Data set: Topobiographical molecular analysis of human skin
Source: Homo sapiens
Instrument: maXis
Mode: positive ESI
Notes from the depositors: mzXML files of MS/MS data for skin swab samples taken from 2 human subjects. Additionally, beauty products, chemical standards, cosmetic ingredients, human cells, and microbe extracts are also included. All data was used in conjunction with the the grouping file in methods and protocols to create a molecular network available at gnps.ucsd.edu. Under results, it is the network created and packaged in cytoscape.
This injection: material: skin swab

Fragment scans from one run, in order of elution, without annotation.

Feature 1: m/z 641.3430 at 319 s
95.087;92 105.071;42 109.100;44 129.069;62 130.091;56 131.084;42 133.099;74 142.089;44 143.083;56 144.084;42
157.105;58 159.084;42 163.072;46 165.068;44 183.110;44 191.066;52 199.149;100 206.043;46 213.120;52 231.950;50
257.077;44 261.112;46 281.137;90 282.131;44 282.279;52 289.144;46 295.179;46 340.250;44 341.174;44 401.182;46
415.229;44 446.316;44 472.673;52 488.736;46 560.286;60 620.379;54

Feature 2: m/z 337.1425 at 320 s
115.051;8 119.088;10 127.113;8 149.060;8 156.915;9 173.136;9 179.003;8 196.134;8 197.149;10 203.106;8
205.023;8 209.076;8 220.114;9 220.143;9 221.961;8 225.109;9 232.983;8 236.016;8 239.181;8 241.079;10
249.153;10 276.909;8 277.224;8 279.240;9 289.215;8 292.188;8 294.237;8 300.254;8 301.139;8 303.174;8
317.218;10 317.676;9 321.181;8 321.236;14 326.657;9 335.218;100

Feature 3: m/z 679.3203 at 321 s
207.169;4 243.099;4 337.104;56 338.109;27 365.137;100 365.193;5 366.140;31 367.142;5 643.341;6 677.399;5

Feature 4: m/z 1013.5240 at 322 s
97.066;40 124.072;47 131.090;100 151.076;40 155.085;52 165.093;41 167.087;47 181.102;72 199.113;41 205.125;67
217.104;64 224.120;43 229.157;40 231.139;50 233.123;62 271.130;45 293.150;41 293.181;40 297.167;41 314.988;40
332.204;43 349.222;41 391.225;45 451.247;79 452.267;45 593.275;60 654.061;43 713.307;72 773.343;62 775.339;48
777.954;43 833.353;43 834.410;62 873.410;48 895.380;47 1009.491;57

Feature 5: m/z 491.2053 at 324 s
105.034;10 149.060;13 334.097;100 335.099;10 371.081;6 475.107;13

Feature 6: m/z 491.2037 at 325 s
105.034;13 127.117;8 133.102;7 146.103;8 147.080;8 149.057;19 161.124;8 235.158;7 247.158;7 256.134;8
267.050;14 267.124;11 299.124;9 305.123;8 321.225;7 323.145;7 328.157;8 333.204;11 334.095;100 334.404;9
334.665;8 335.096;13 338.060;7 342.118;7 348.109;8 372.235;7 375.148;11 377.142;7 389.091;10 471.329;9
475.112;11 476.105;7 477.275;8 479.100;8 483.239;8 483.781;8

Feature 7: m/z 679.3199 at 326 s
337.105;45 338.107;16 339.112;4 365.135;100 366.138;27 367.139;6 677.434;5

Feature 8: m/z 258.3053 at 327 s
97.099;13 99.082;14 105.033;37 111.083;16 125.099;13 125.130;12 131.079;12 139.074;29 143.109;27 144.105;12
153.086;12 163.074;100 164.079;25 177.127;13 179.184;12 180.039;13 181.082;13 185.062;13 189.107;12 189.125;30
189.161;13 193.086;16 197.129;12 199.127;13 201.135;20 207.163;12 217.098;13 227.061;13 230.124;13 236.104;13
239.118;13 240.270;35 247.884;13 250.089;13 256.201;13 256.306;12

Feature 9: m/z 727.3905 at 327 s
91.056;37 95.084;24 105.070;25 119.087;37 128.064;34 129.072;34 130.073;23 143.087;36 145.101;37 155.087;31
157.099;45 169.100;40 170.104;49 183.118;29 184.144;22 225.164;100 226.167;64 269.134;22 271.173;23 285.171;23
289.184;25 327.258;24 337.103;50 340.282;22 358.189;23 367.198;28 370.208;25 406.247;23 411.232;47 415.257;22
416.063;24 434.080;32 604.731;23 645.299;23 646.312;29 725.395;29

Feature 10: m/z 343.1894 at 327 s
105.033;26 106.036;7 149.060;4 163.075;100 164.080;15 265.221;4 285.049;4 339.113;5

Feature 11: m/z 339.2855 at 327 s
337.105;100 337.227;4

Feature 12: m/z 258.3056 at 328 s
105.035;28 106.037;37 109.066;19 109.099;31 117.093;26 125.098;17 133.097;27 142.155;23 149.146;20 161.134;20
163.074;100 164.078;18 171.099;17 174.126;19 181.159;18 185.138;20 186.890;26 189.110;34 189.131;19 193.078;21
197.045;22 197.187;20 203.176;19 207.135;18 211.027;18 212.929;22 224.162;22 225.185;30 239.129;23 240.268;44
241.178;18 241.240;22 241.268;23 247.799;20 251.147;21 256.260;19

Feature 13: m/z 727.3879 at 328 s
95.084;50 96.093;59 117.070;65 118.080;54 128.883;50 129.069;85 133.099;78 143.086;72 146.105;91 152.116;87
155.086;83 157.101;80 175.108;52 185.136;52 197.004;52 197.133;67 200.130;52 225.163;91 229.085;52 237.049;54
249.106;59 285.183;72 311.196;54 345.206;78 347.192;57 382.237;63 411.236;65 416.058;63 427.201;78 435.284;54
449.135;57 487.234;67 537.334;67 544.288;54 646.295;100 725.296;76

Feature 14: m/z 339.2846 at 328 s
337.104;100

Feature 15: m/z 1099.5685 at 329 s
106.076;31 109.064;29 121.104;28 133.065;28 136.082;28 139.081;30 145.103;55 146.103;31 167.087;45 205.100;36
207.113;33 220.123;45 247.145;47 248.156;30 268.182;29 283.154;29 289.154;45 417.241;83 431.262;29 559.264;45
679.311;41 681.314;29 739.330;31 799.347;91 859.379;100 860.366;52 919.391;59 920.395;37 921.399;39 979.398;48
980.403;29 981.410;37 1039.420;33 1095.498;31 1096.522;52 1097.461;53

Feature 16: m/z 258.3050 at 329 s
99.092;38 105.031;51 106.038;31 109.104;32 117.095;31 125.097;26 135.084;27 140.918;31 143.088;30 163.077;100
169.118;41 177.999;28 181.004;30 184.060;26 184.860;30 187.151;27 199.169;32 203.174;31 208.112;28 214.111;28
218.127;30 223.094;26 239.135;27 239.215;27 240.229;39 240.263;27 256.258;26

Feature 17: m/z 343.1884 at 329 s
105.033;29 106.037;4 123.119;5 125.095;5 141.071;5 146.906;7 163.075;100 164.078;15 168.883;6 184.176;5
185.127;5 191.039;5 225.023;5 225.109;5 253.212;5 271.009;6 272.231;5 274.121;5 281.050;6 282.278;5
285.034;5 297.205;5 311.248;5 323.242;5 325.010;5 327.254;6 328.251;5 341.257;5 343.190;5

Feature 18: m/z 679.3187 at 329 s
105.037;7 179.027;4 265.185;5 337.104;73 338.108;18 353.049;4 365.136;100 365.251;6 366.139;26 367.144;14
367.243;5 382.707;4 419.339;4 513.164;5 659.460;4 676.414;4

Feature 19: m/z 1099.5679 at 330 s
123.082;31 178.077;34 197.128;44 205.100;39 207.115;36 221.132;37 225.132;48 231.116;37 245.126;32 276.189;33
335.193;37 367.182;32 417.242;32 418.241;45 459.262;36 478.268;40 499.245;49 559.274;40 619.279;59 680.326;34
739.323;99 740.335;54 740.379;43 799.354;82 859.378;70 860.379;59 919.389;100 920.393;37 958.427;48 979.430;51
1039.435;52 1040.428;38 1095.488;46 1096.515;56 1097.460;46 1097.532;49

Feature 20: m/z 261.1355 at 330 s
103.037;25 104.065;36 109.114;23 112.079;21 115.051;26 125.099;24 129.091;25 131.086;29 139.074;34 161.089;30
173.092;30 180.993;21 183.077;23 187.149;29 203.181;25 209.151;23 214.164;22 217.983;33 223.133;29 227.121;22
241.080;15 243.214;21 245.193;25 248.134;22 259.098;26 259.168;18 259.281;100

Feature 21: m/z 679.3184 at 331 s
337.105;63 338.104;8 339.109;4 365.136;100 366.138;26 367.145;4

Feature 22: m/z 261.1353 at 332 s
91.056;70 92.059;67 130.073;83 137.102;70 139.071;67 143.083;67 146.093;100 147.119;97 163.109;80 187.165;77
231.093;77 259.118;70 259.279;70

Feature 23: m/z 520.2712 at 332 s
100.050;7 105.033;23 106.035;7 109.099;8 111.079;8 122.075;9 141.116;8 149.060;100 150.063;10 161.127;8
163.075;12 193.086;23 209.118;10 215.056;8 233.120;7 293.101;65 294.107;16 302.002;9 312.175;10 319.866;7
337.129;24 337.220;7 347.268;7 383.232;7 401.178;8 403.287;7 419.257;8 427.188;7 440.656;9 503.187;10
507.495;15 507.527;7 514.281;8 517.295;11 517.327;8 518.321;8

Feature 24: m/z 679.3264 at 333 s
337.105;50 338.105;8 365.137;100 366.140;23 367.139;6

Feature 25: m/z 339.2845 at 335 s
163.074;4 337.104;100 337.238;7

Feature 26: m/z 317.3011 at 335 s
102.041;6 105.033;33 106.037;15 130.934;5 143.069;5 148.955;4 149.060;100 150.063;20 151.067;4 151.152;6
155.115;5 155.142;6 161.133;5 165.129;6 169.126;5 177.090;6 177.130;5 181.162;5 185.100;5 193.141;5
221.186;4 239.206;6 243.127;6 245.227;4 255.167;5 263.130;5 263.240;4 279.190;5 281.247;11 297.290;4
299.138;5 299.248;5 315.193;5 315.334;5

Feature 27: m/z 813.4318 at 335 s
91.052;51 105.069;100 115.049;35 129.069;71 133.098;29 139.071;32 141.109;27 142.070;28 149.059;27 157.107;27
159.109;27 165.070;29 172.119;33 186.143;27 209.135;29 235.094;27 249.153;29 251.180;34 258.015;30 267.027;29
348.172;27 408.205;37 414.265;28 453.220;34 476.936;28 513.249;30 514.254;30 565.309;28 573.263;37 625.395;30
635.759;33 639.786;28 666.819;28 692.778;27 710.049;27 809.389;27

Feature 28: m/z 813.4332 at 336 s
107.089;37 119.085;54 121.065;38 145.099;60 147.115;40 156.096;38 159.119;52 167.084;89 173.134;65 181.103;92
191.129;38 195.115;45 211.143;63 251.180;62 265.154;45 267.161;62 269.189;40 311.193;100 337.099;42 371.216;51
432.238;46 446.274;40 453.227;85 454.226;46 492.273;40 513.244;66 519.737;38 548.182;40 573.263;45 633.285;38
732.354;38 733.344;49 802.393;43 809.403;43 810.402;46 811.402;58

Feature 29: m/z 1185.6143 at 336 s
105.075;39 123.081;44 141.082;29 149.103;40 179.088;33 181.101;41 189.071;35 201.135;31 207.119;29 247.146;42
264.155;33 284.155;38 293.191;34 383.232;79 433.237;31 443.255;81 503.274;56 563.299;44 765.345;58 766.344;32
825.371;78 826.364;46 885.385;40 945.409;51 946.412;65 1005.414;51 1065.445;77 1066.452;47 1067.456;33 1125.470;100
1126.499;40 1128.465;32 1181.549;64 1182.551;47 1183.468;39 1185.611;46

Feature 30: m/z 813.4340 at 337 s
91.053;42 105.072;44 109.064;40 119.090;46 131.085;93 137.104;58 145.098;84 149.054;42 154.082;42 155.087;42
157.094;40 158.113;40 167.083;47 169.084;44 169.103;70 178.076;40 197.132;42 209.137;53 222.132;46 224.149;40
227.129;68 251.183;100 252.176;75 257.124;44 286.166;44 312.208;49 454.224;67 513.241;90 573.251;56 574.264;67
732.360;42 743.345;54 809.401;58 810.386;47 811.330;75 811.493;46

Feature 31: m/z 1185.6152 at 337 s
117.070;68 141.068;30 169.099;30 187.110;31 193.097;30 195.114;23 205.106;25 213.125;23 217.104;32 232.119;23
251.131;23 265.158;28 273.167;34 281.157;34 363.200;24 443.257;30 444.259;46 503.283;50 563.303;32 623.327;33
705.319;48 766.332;26 825.365;41 885.388;65 945.415;41 946.406;48 947.402;40 1005.424;100 1006.435;44 1007.431;38
1008.414;25 1065.447;75 1066.449;34 1125.479;46 1181.556;34 1182.542;34

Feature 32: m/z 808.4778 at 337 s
91.055;28 93.071;17 105.069;20 133.100;16 137.099;17 145.096;23 147.128;16 167.086;17 171.112;21 173.136;15
195.116;22 196.116;23 215.110;17 229.076;25 245.069;18 251.176;55 311.198;25 337.092;21 344.199;18 371.224;28
399.316;16 431.238;28 432.248;21 432.298;18 453.212;18 484.301;17 491.259;31 513.237;18 671.323;16 672.320;16
724.650;17 731.349;100 732.354;54 734.344;19 780.196;19 805.003;16

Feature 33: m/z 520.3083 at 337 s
105.034;32 106.038;7 117.089;20 137.102;8 148.087;6 149.020;12 155.107;7 163.075;100 163.122;9 164.082;11
171.115;8 178.883;6 186.100;9 193.086;9 205.122;7 220.872;7 221.118;12 252.145;7 265.109;21 289.117;8
291.159;7 292.194;8 303.156;7 323.142;18 325.164;7 331.190;7 351.266;7 371.181;8 397.182;7 399.225;8
426.670;7 459.197;8 481.322;7 498.492;11 505.348;8 517.324;8

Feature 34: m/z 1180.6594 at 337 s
113.060;29 117.070;52 119.054;27 119.080;30 147.077;36 155.084;50 168.093;55 178.081;27 181.095;27 193.099;45
197.126;30 203.077;45 278.828;30 325.171;30 381.199;33 383.236;58 397.257;30 443.257;45 461.259;32 552.575;32
645.293;70 647.316;30 685.294;29 753.200;32 765.345;48 805.392;29 825.359;30 826.358;32 826.404;49 945.406;32
946.402;30 1005.423;86 1065.445;100 1065.457;90 1066.439;36 1125.465;54

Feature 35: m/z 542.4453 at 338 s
133.085;12 135.091;4 143.093;5 174.071;5 177.113;7 178.115;6 181.054;5 185.092;4 186.116;5 199.169;100
200.170;19 227.136;4 233.153;4 241.153;4 259.159;4 261.109;11 331.239;5 335.152;5 335.225;4 337.108;5
343.186;4 355.148;4 373.172;4 376.285;4 409.761;5 423.281;4 439.254;5 507.343;5 508.367;5 521.345;5
523.358;9 525.363;24 526.370;14 527.357;8

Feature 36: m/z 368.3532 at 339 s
91.054;13 93.071;9 106.085;10 111.080;11 112.920;9 147.119;10 159.082;14 162.131;9 165.155;9 171.141;11
172.143;9 199.150;9 211.151;9 225.079;9 225.112;10 225.151;9 236.126;12 244.098;11 249.050;13 254.149;12
263.077;11 267.159;17 269.186;9 277.221;19 299.120;12 307.263;15 308.262;9 309.679;12 311.185;10 313.124;9
328.139;10 329.206;11 331.834;10 350.313;10 365.135;10 366.139;100

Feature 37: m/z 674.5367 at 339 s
95.049;9 105.030;13 110.101;12 119.085;10 123.077;11 128.065;9 132.021;10 143.074;11 149.060;9 163.073;18
171.115;10 173.092;10 183.007;8 189.117;11 198.987;13 201.166;8 202.013;9 210.118;11 225.148;8 233.059;11
249.068;9 269.170;9 292.171;9 337.105;78 338.099;12 365.137;100 366.134;12 383.149;8 395.239;10 402.222;9
421.287;8 429.294;8 469.355;12 588.738;10 637.369;9 658.421;10

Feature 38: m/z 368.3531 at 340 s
95.086;5 106.087;5 107.066;5 123.114;5 125.099;6 135.121;5 137.095;4 147.124;4 163.072;4 163.114;6
167.941;4 170.117;4 207.138;5 231.054;5 239.061;6 239.104;6 242.133;6 249.159;5 254.292;5 255.199;5
263.240;5 269.124;5 273.170;5 277.224;6 283.020;5 294.210;5 307.262;20 325.114;5 328.961;5 331.070;5
332.185;5 335.214;5 335.691;5 353.296;5 365.131;7 366.137;100

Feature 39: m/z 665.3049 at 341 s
97.064;6 105.071;6 169.092;6 197.004;6 207.063;6 207.097;6 221.239;6 227.127;8 249.153;6 255.139;6
271.091;6 279.097;8 306.145;6 307.231;6 313.114;6 317.013;7 337.104;53 338.103;17 339.103;6 349.202;6
351.118;100 351.211;7 352.125;32 353.081;7 366.146;6 370.209;6 372.028;6 378.185;6 398.240;6 434.069;6
436.064;6 463.532;6 473.789;6 507.970;8 588.145;6 647.311;6

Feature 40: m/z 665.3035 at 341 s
109.062;6 125.095;7 133.949;8 177.112;6 199.099;6 211.070;6 221.139;7 222.133;6 224.123;7 259.172;6
261.112;6 261.163;9 276.169;6 285.178;6 298.990;7 300.015;6 323.231;6 328.175;6 337.102;45 338.108;11
351.119;100 352.129;19 353.119;8 357.212;6 365.125;8 366.129;8 418.655;7 419.229;7 473.243;6 476.228;7
537.735;7 627.430;9 628.451;6 633.581;8 662.424;6 663.366;6
